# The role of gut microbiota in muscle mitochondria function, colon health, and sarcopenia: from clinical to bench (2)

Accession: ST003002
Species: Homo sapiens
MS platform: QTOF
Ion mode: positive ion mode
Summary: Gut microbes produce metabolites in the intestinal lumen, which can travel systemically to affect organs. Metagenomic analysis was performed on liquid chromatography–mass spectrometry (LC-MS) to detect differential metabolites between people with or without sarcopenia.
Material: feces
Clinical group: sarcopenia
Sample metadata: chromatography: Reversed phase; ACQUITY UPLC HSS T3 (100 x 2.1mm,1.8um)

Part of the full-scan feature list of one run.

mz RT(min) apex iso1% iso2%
247.202 0.82 1.5e4 9 -
183.090 0.82 3.2e3 - -
322.241 0.82 3.0e3 - -
166.084 0.82 2.1e3 - -
167.116 0.82 1.9e3 - -
168.042 0.82 1.9e3 - -
124.024 0.82 1.6e3 - -
132.102 0.83 3.0e4 4 -
179.147 0.83 2.1e4 7 -
242.042 0.83 2.9e3 - -
273.200 0.83 2.6e3 - -
114.092 0.83 2.4e3 - -
303.228 0.83 2.1e3 - -
100.076 0.83 1.7e3 - -
319.234 0.83 1.6e3 - -
152.068 0.83 1.5e3 - -
145.134 0.83 2.1e5 7 -
144.103 0.83 2.0e5 5 -
146.118 0.83 8.1e4 4 -
86.097 0.83 3.9e4 3 -
160.134 0.83 2.9e4 - -
128.107 0.83 1.8e4 7 14
130.087 0.83 1.6e4 5 -
141.066 0.83 8.7e3 6 -
84.081 0.83 7.7e3 - -
308.226 0.83 7.3e3 - -
118.086 0.83 5.5e3 - -
123.055 0.83 4.5e3 - -
87.044 0.83 3.1e3 - -
114.067 0.83 2.3e3 - -
101.060 0.83 2.0e3 - -
81.045 0.83 1.8e3 - -
190.144 0.84 1.3e4 8 -
229.154 0.84 5.2e3 - -
154.097 0.84 2.5e3 - -
187.180 0.84 2.0e3 - -
230.186 0.84 2.0e3 - -
95.061 0.84 1.6e3 - -
165.132 0.85 8.2e4 4 1
188.128 0.85 6.9e3 - -
226.144 0.85 6.5e3 - -
173.165 0.85 2.0e3 - -
186.087 0.85 2.0e3 - -
168.113 0.85 1.6e3 - -
182.058 0.87 1.2e4 - -
203.087 0.87 2.2e3 - -
146.165 0.88 3.5e4 6 -
129.138 0.88 4.8e3 - -
112.112 0.88 2.1e3 - -
239.026 0.89 1.2e5 12 15
161.012 0.89 3.2e4 12 14
381.037 0.89 1.5e4 27 35
129.013 0.89 1.0e4 - -
397.015 0.89 6.7e3 22 21
319.001 0.89 5.8e3 17 15
82.494 0.89 5.5e3 - -
303.023 0.89 4.6e3 33 32
91.005 0.89 3.2e3 - -
130.012 0.89 3.0e3 - -
129.514 0.89 2.6e3 - -
401.001 0.89 2.0e3 35 38
74.983 0.89 1.8e3 - -
240.987 0.89 1.7e3 - -
243.017 0.89 1.7e3 - -
412.991 0.89 1.5e3 - -
81.991 0.89 1.5e3 - -
255.004 0.90 8.9e4 4 5
176.989 0.90 5.4e4 3 3
90.007 0.90 1.5e4 - -
98.975 0.90 1.0e4 - -
121.501 0.90 4.9e3 - -
158.165 0.90 4.9e3 - -
258.994 0.90 2.7e3 - -
145.170 0.90 2.5e3 - -
90.507 0.90 2.2e3 - -
82.997 0.90 2.1e3 - -
116.977 0.90 2.0e3 - -
334.978 0.90 2.0e3 - -
188.176 0.91 6.4e3 13 -
202.191 0.93 4.7e3 10 -
101.004 0.93 3.9e3 - -
137.002 0.93 4.7e3 - -
127.123 0.94 2.7e3 - -
152.071 0.94 2.2e3 - -
242.000 0.94 1.6e3 - -
114.067 0.95 1.5e4 3 3
132.138 0.95 4.1e3 - -
161.129 0.95 3.2e3 - -
169.097 0.95 1.6e3 - -
143.118 0.95 1.5e3 - -
72.081 0.96 2.2e4 4 -
159.150 0.96 5.6e3 - -
90.483 0.96 4.0e3 - -
132.102 0.97 1.8e4 5 -
97.995 0.97 1.4e4 - -
165.131 0.97 5.8e3 6 -
118.086 0.97 3.4e3 - -
257.977 0.97 2.9e3 - -
100.076 0.97 2.5e3 - -
140.081 0.98 2.7e3 - -
130.087 0.98 2.4e3 - -
228.159 0.98 1.7e3 - -
144.988 0.98 1.7e3 - -
130.109 0.98 1.2e4 - -
58.988 0.98 3.6e3 - -
79.022 0.99 4.4e5 1 3
154.097 0.99 4.9e4 5 -
160.134 0.99 2.9e4 7 -
141.066 0.99 2.3e4 5 -
123.055 0.99 1.4e4 5 -
95.061 0.99 1.4e4 4 -
251.975 0.99 8.5e3 9 5
81.045 0.99 6.1e3 - -
112.087 0.99 5.2e3 - -
192.962 0.99 4.0e3 7 -
174.149 0.99 2.4e3 - -
101.060 0.99 2.2e3 - -
135.091 0.99 1.9e3 - -
329.988 0.99 1.5e3 - -
146.118 1.00 3.9e4 4 -
144.102 1.00 5.6e3 - -
122.072 1.00 3.9e3 - -
265.111 1.00 3.9e3 14 -
63.999 1.00 2.9e3 - -
105.982 1.00 1.8e3 - -
179.147 1.02 4.0e4 6 -
117.055 1.02 1.7e3 - -
86.097 1.02 1.9e5 3 -
149.107 1.02 3.9e3 - -
145.134 1.03 4.8e5 6 -
128.107 1.03 4.9e4 6 -
167.115 1.03 5.1e3 7 -
69.070 1.03 2.9e3 - -
103.123 1.03 2.1e3 - -
72.045 1.03 1.5e3 - -
168.113 1.08 2.0e4 6 -
95.061 1.08 3.9e3 - -
187.180 1.08 3.2e3 - -
112.087 1.09 2.5e3 - -
146.117 1.10 1.6e4 - -
230.186 1.10 4.9e3 12 -
257.977 1.10 2.0e3 - -
173.165 1.11 8.5e3 9 -
242.000 1.11 1.8e3 - -
226.144 1.12 1.3e4 - -
455.188 1.12 4.1e3 - -
150.058 1.12 3.7e3 - -
200.175 1.12 1.7e3 - -
219.133 1.12 1.5e3 - -
137.046 1.12 1.6e4 6 5
112.050 1.12 1.5e4 - -
124.039 1.12 1.5e4 - -
188.128 1.12 1.2e4 - -
136.062 1.12 8.4e3 - -
182.081 1.12 5.5e3 11 -
116.071 1.12 4.2e3 - -
204.134 1.12 3.7e3 10 -
227.141 1.12 2.5e3 - -
136.075 1.12 2.4e3 - -
228.098 1.12 1.8e3 - -
372.224 1.12 1.8e3 - -
70.066 1.12 1.8e3 - -
245.186 1.12 1.6e3 - -
215.138 1.12 1.5e3 - -
69.070 1.13 2.4e3 - -
165.054 1.13 2.1e3 - -
282.119 1.13 2.0e3 17 -
162.058 1.14 1.7e4 7 3
116.053 1.14 1.9e3 - -
146.081 1.16 2.3e3 - -
153.035 1.17 2.2e4 7 -
125.040 1.17 7.4e3 8 -
174.124 1.17 3.8e3 - -
97.045 1.17 3.7e3 - -
170.061 1.17 3.5e3 - -
159.150 1.19 6.2e5 6 -
142.123 1.19 4.1e4 6 -
103.123 1.19 4.0e3 - -
86.097 1.20 1.3e5 3 -
132.102 1.20 4.2e4 5 -
181.131 1.20 2.7e3 - -
230.070 1.20 1.7e3 - -
228.160 1.22 2.7e4 - -
229.156 1.23 1.4e4 11 -
202.144 1.24 1.3e4 11 -
235.991 1.24 1.5e3 - -
166.073 1.25 2.8e4 5 -
178.090 1.26 5.8e3 7 -
217.155 1.26 2.3e3 - -
189.043 1.29 6.9e3 6 -
152.057 1.32 1.6e3 - -
145.134 1.36 1.3e4 - -
157.097 1.36 1.7e3 - -
128.107 1.37 2.1e3 - -
165.131 1.38 4.6e3 - -
151.061 1.40 1.7e3 - -
271.140 1.40 1.7e3 - -
86.061 1.42 1.5e3 - -
137.046 1.43 3.8e4 4 -
217.155 1.44 2.5e3 - -
275.075 1.44 2.0e3 - -
123.079 1.44 1.5e3 - -
170.075 1.45 1.7e4 7 4
203.139 1.46 4.8e3 10 -
185.129 1.46 4.3e3 8 -
225.121 1.46 3.0e3 - -
182.067 1.48 1.7e3 - -
434.189 1.49 4.5e4 13 5
228.160 1.49 1.9e4 10 -
152.057 1.50 3.7e4 4 -
268.104 1.50 3.3e3 12 -
190.945 1.54 2.3e3 - -
245.161 1.57 3.4e3 15 -
184.060 1.57 2.7e3 11 -
100.076 1.59 2.1e3 - -
264.090 1.60 1.3e4 10 4
158.997 1.63 4.2e3 - -
72.938 1.66 4.2e3 - -
172.977 1.66 2.0e3 - -
98.976 1.66 5.9e4 2 -
173.961 1.66 1.4e4 6 -
140.002 1.66 7.4e3 - -
155.974 1.66 5.8e3 - -
214.987 1.66 3.5e3 11 -
131.950 1.66 1.8e3 - -
196.110 1.67 1.9e3 - -
272.185 1.70 7.0e3 14 -
268.104 1.71 8.6e4 7 1
114.948 1.71 9.1e3 - -
170.996 1.71 3.2e3 - -
203.139 1.71 2.6e3 - -
245.982 1.71 1.5e3 - -
189.123 1.73 2.0e3 - -
157.018 1.74 6.6e3 - -
232.003 1.74 3.2e3 12 -
203.059 1.74 2.6e3 10 -
233.149 1.74 2.0e3 - -
101.060 1.74 1.6e3 - -
250.094 1.76 1.6e3 - -
131.118 1.77 1.5e4 7 -
114.092 1.77 1.0e4 8 -
72.081 1.77 3.4e3 - -
173.129 1.78 6.9e4 6 -
195.111 1.78 2.5e4 - -
173.165 1.79 4.4e4 7 -
252.110 1.80 1.3e5 6 1
136.062 1.80 5.2e4 4 -
156.139 1.80 1.8e3 - -
119.035 1.80 1.6e3 - -
120.081 1.81 9.0e4 6 -
107.049 1.81 1.8e3 - -
166.087 1.81 7.4e4 6 1
103.054 1.81 7.8e3 8 -
131.049 1.81 3.1e3 - -
124.024 1.81 2.9e3 - -
264.054 1.81 2.6e3 - -
77.039 1.81 2.2e3 - -
170.129 1.82 5.1e3 10 -
275.196 1.82 1.5e3 - -
148.076 1.85 2.3e3 - -
191.118 1.86 8.3e3 9 -
160.076 1.86 7.6e3 8 -
272.186 1.86 4.1e4 10 1
167.056 1.86 1.5e3 - -
127.050 1.87 1.4e4 6 -
205.097 1.87 1.2e4 9 -
162.055 1.87 7.9e3 8 -
265.080 1.87 2.5e3 - -
263.096 1.87 1.5e3 - -
228.159 1.88 2.7e3 - -
233.149 1.88 1.7e3 - -
203.139 1.89 1.7e3 - -
154.050 1.90 1.6e4 7 -
231.083 1.90 1.9e3 - -
171.113 1.91 2.2e3 - -
258.217 1.91 1.5e3 - -
238.119 1.92 1.4e3 - -
100.077 1.96 6.7e5 3 -
122.058 1.96 2.8e4 5 -
198.044 1.96 2.2e4 5 -
297.112 1.96 6.1e3 15 -
273.029 1.96 4.4e3 10 -
203.118 1.96 3.1e3 18 -
281.135 1.96 2.9e3 25 15
82.065 1.96 2.5e3 - -
214.016 1.96 2.3e3 - -
201.018 1.96 2.3e3 - -
69.515 1.96 1.9e3 - -
182.066 1.96 1.5e3 - -
396.179 1.96 1.5e3 - -
213.008 1.96 1.5e3 - -
199.144 1.96 3.6e3 11 -
300.086 1.96 1.7e3 - -
160.097 2.02 1.5e4 7 -
217.104 2.02 1.2e4 7 -
195.122 2.02 5.0e3 - -
182.079 2.03 3.1e4 5 -
170.996 2.03 2.2e3 - -
142.086 2.03 2.0e3 - -
231.170 2.05 5.0e3 12 -
242.100 2.06 4.2e3 12 -
220.118 2.06 1.0e4 9 -
146.117 2.06 7.6e3 6 -
128.107 2.06 2.1e3 - -
168.099 2.06 1.5e3 - -
144.102 2.08 1.7e3 - -
79.021 2.11 9.0e3 - -
204.068 2.11 2.6e3 - -
214.107 2.14 2.0e3 - -
101.950 2.15 3.4e3 - -
181.072 2.15 1.8e3 - -
164.093 2.16 1.6e3 - -
213.098 2.16 1.4e3 - -
245.186 2.17 2.1e4 11 -
231.170 2.18 9.2e3 11 -
190.143 2.20 3.6e3 12 -
172.133 2.20 2.6e3 - -
212.125 2.20 2.6e3 - -
228.134 2.21 3.5e3 - -
129.102 2.21 1.8e3 - -
171.113 2.21 1.7e3 - -
284.196 2.22 3.9e3 17 -
254.150 2.23 6.6e3 - -
409.145 2.24 1.9e3 - -
185.129 2.25 3.9e3 - -
126.091 2.25 1.6e3 - -
162.055 2.26 3.5e3 10 -
208.060 2.26 2.7e3 - -
230.043 2.26 1.5e3 - -
187.145 2.28 2.5e5 5 -
209.126 2.28 9.1e4 6 -
145.134 2.28 4.0e4 6 -
86.097 2.28 1.4e4 5 -
128.107 2.28 1.1e4 8 -
395.263 2.28 9.3e3 15 -
225.099 2.28 2.3e3 - -
259.177 2.30 3.9e3 13 -
275.110 2.30 3.0e3 - -
197.067 2.32 2.8e3 - -
274.201 2.33 3.0e3 17 -
314.092 2.33 1.9e3 - -
266.124 2.34 5.4e3 - -
137.060 2.34 2.5e3 - -
150.078 2.34 1.8e3 - -
267.171 2.35 1.6e5 9 1
250.144 2.35 4.7e3 16 -
72.081 2.35 1.5e3 - -
237.160 2.35 1.5e4 13 -
210.129 2.35 6.8e3 12 -
192.095 2.35 5.7e3 - -
193.101 2.35 3.3e3 - -
158.026 2.36 2.1e3 - -
245.150 2.38 1.0e4 11 -
267.131 2.38 4.2e3 13 -
205.097 2.38 2.6e3 - -
227.138 2.38 1.8e3 - -
261.131 2.39 3.4e4 7 1
239.149 2.39 1.9e4 8 -
188.070 2.39 3.8e3 15 -
256.176 2.39 2.5e3 - -
277.104 2.39 1.9e3 - -
231.170 2.40 2.6e3 14 17
344.254 2.42 3.8e3 17 -
200.047 2.43 1.0e4 8 29
154.042 2.43 6.3e3 12 31
234.134 2.45 2.7e5 7 1
256.116 2.45 2.0e5 6 1
489.242 2.45 9.9e4 12 2
272.086 2.45 1.3e4 9 5
86.061 2.45 1.0e4 5 -
505.206 2.45 6.9e3 13 -
104.071 2.45 2.4e3 - -
136.544 2.45 2.3e3 - -
198.113 2.45 1.9e3 - -
216.123 2.45 2.3e3 - -
87.044 2.45 1.9e3 - -
144.048 2.48 3.1e4 5 3
187.180 2.50 1.2e4 10 -
371.301 2.52 4.2e3 19 -
81.070 2.52 3.0e3 - -
127.076 2.52 2.7e3 - -
185.012 2.52 1.8e3 - -
243.054 2.52 1.5e3 - -
100.076 2.53 3.6e4 4 -
174.113 2.53 7.8e3 11 -
196.094 2.53 7.8e3 10 -
160.133 2.55 2.2e3 - -
251.175 2.55 2.4e3 17 -
265.155 2.57 2.1e3 17 -
209.080 2.58 3.4e3 11 -
156.102 2.60 3.4e3 - -
281.149 2.60 1.5e3 - -
114.092 2.60 3.7e3 - -
158.118 2.61 9.8e3 7 -
140.107 2.61 3.3e3 - -
245.186 2.61 3.1e3 18 -
319.136 2.61 3.0e3 - -
180.100 2.61 2.3e3 - -
285.144 2.64 2.4e3 - -
305.157 2.66 3.8e4 8 2
